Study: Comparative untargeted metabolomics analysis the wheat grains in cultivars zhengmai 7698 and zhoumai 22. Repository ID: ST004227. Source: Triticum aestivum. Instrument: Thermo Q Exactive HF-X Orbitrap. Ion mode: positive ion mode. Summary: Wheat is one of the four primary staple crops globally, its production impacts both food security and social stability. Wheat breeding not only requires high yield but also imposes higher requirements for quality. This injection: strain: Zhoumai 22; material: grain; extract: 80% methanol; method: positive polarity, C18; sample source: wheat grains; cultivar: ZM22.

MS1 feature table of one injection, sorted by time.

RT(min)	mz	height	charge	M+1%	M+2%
4.72	116.9861	2.2e7	1	2	-
4.72	196.0031	2.1e7	-	-	-
4.72	194.1178	1.7e7	1	11	-
4.72	173.0290	8.2e6	-	-	-
4.72	434.1653	6.8e6	1	20	-
4.73	190.0500	9.0e6	1	12	-
4.73	273.0945	7.8e6	1	11	-
4.73	811.2473	7.5e6	1	35	11
4.73	206.1025	5.3e6	-	-	-
4.74	325.0891	1.2e7	1	17	-
4.74	228.0843	6.0e6	-	-	-
4.75	680.1239	2.6e7	-	-	-
4.75	665.1683	2.2e7	1	30	13
4.75	289.0894	1.2e7	1	12	-
4.75	140.0467	1.2e7	1	6	-
4.75	153.0407	1.0e7	-	-	-
4.75	356.0188	5.9e6	-	-	-
4.75	711.1666	5.0e6	1	30	-
4.75	144.0478	4.1e6	-	-	-
4.76	681.1306	2.3e7	1	30	25
4.76	646.1864	1.6e7	2	54	-
4.76	177.0548	1.3e7	1	12	-
4.76	249.0758	9.5e6	1	13	-
4.76	231.0653	9.3e6	1	16	-
4.76	189.0547	8.0e6	1	13	-
4.76	165.0547	7.2e6	-	-	-
4.76	141.0546	6.8e6	-	-	-
4.76	147.0440	5.5e6	-	-	-
4.76	192.0418	5.3e6	-	-	-
4.76	109.0287	5.1e6	-	-	-
4.76	654.1719	5.0e6	2	55	-
4.76	179.0704	5.0e6	-	-	-
4.76	325.1127	4.0e6	-	-	-
4.77	275.1100	1.1e7	1	13	-
4.77	420.1499	4.9e6	1	21	-
4.78	429.1367	1.3e7	1	20	-
4.78	254.1612	6.3e6	-	-	-
4.80	674.2500	2.3e7	1	28	8
4.80	111.0443	7.8e6	-	-	-
4.80	482.1868	6.2e6	1	22	-
4.80	383.1447	4.2e6	1	20	-
4.80	695.1822	3.9e6	1	32	-
4.80	661.1916	3.8e6	2	46	-
4.81	171.0652	2.7e7	1	10	-
4.81	287.1101	2.6e7	1	12	3
4.81	342.1911	1.8e7	1	17	-
4.81	139.0390	1.1e7	-	-	-
4.81	348.0889	1.0e7	2	30	-
4.81	297.0969	5.4e6	1	18	-
4.81	136.0618	3.8e6	-	-	-
4.81	108.0811	3.8e6	-	-	-
4.82	282.1197	9.0e6	1	8	-
4.83	517.1532	8.3e6	1	25	-
4.83	136.9896	7.8e6	-	-	-
4.83	178.1227	7.5e6	1	15	-
4.83	449.1630	6.8e6	-	-	-
4.83	390.1392	3.8e6	-	-	-
4.85	134.9965	1.0e7	-	-	-
4.85	180.1384	8.4e6	1	12	-
4.85	125.0390	4.3e6	-	-	-
4.86	463.1786	1.8e7	1	20	4
4.86	124.0395	6.5e6	-	-	-
4.87	215.1393	9.4e6	1	12	-
4.87	198.0764	5.9e6	-	-	-
4.87	396.0902	5.2e6	1	19	-
4.89	195.1105	4.2e6	-	-	-
4.89	363.0963	3.9e6	1	22	-
4.90	327.0501	6.2e6	-	-	-
4.90	365.0879	5.4e6	-	-	-
4.90	347.0950	4.4e6	-	-	-
4.91	118.9792	1.7e7	-	-	-
4.91	435.2968	1.6e7	1	24	-
4.91	451.1788	4.8e6	1	21	-
4.91	115.0392	4.6e6	-	-	-
4.91	289.1266	4.4e6	-	-	-
4.91	448.1451	4.0e6	-	-	-
4.92	140.0681	2.6e7	1	6	-
4.92	164.9846	2.6e7	-	-	-
4.92	122.0966	1.2e7	1	10	-
4.92	177.1024	8.1e6	1	12	-
4.92	160.0758	6.6e6	1	11	-
4.92	120.9793	3.7e6	-	-	-
4.95	407.1525	4.2e6	1	18	-
4.96	116.9861	2.9e7	1	3	-
4.96	245.0998	7.1e6	1	11	-
4.96	182.1179	4.3e6	-	-	-
4.96	508.2005	3.8e6	1	23	-
4.97	322.2125	2.9e7	1	18	-
4.97	351.1083	2.1e7	1	14	4
4.97	120.0859	8.4e6	-	-	-
4.97	247.1290	7.3e6	-	-	-
4.97	166.0945	6.2e6	-	-	-
4.97	391.1211	4.0e6	-	-	-
4.98	333.1158	9.2e6	-	-	-
4.98	383.1313	4.5e6	-	-	-
4.99	315.1050	2.6e7	1	13	-
4.99	180.0631	8.0e6	-	-	-
5.00	199.1555	2.3e7	1	11	-
5.00	103.0546	2.0e7	-	-	-
5.00	109.0651	8.3e6	-	-	-
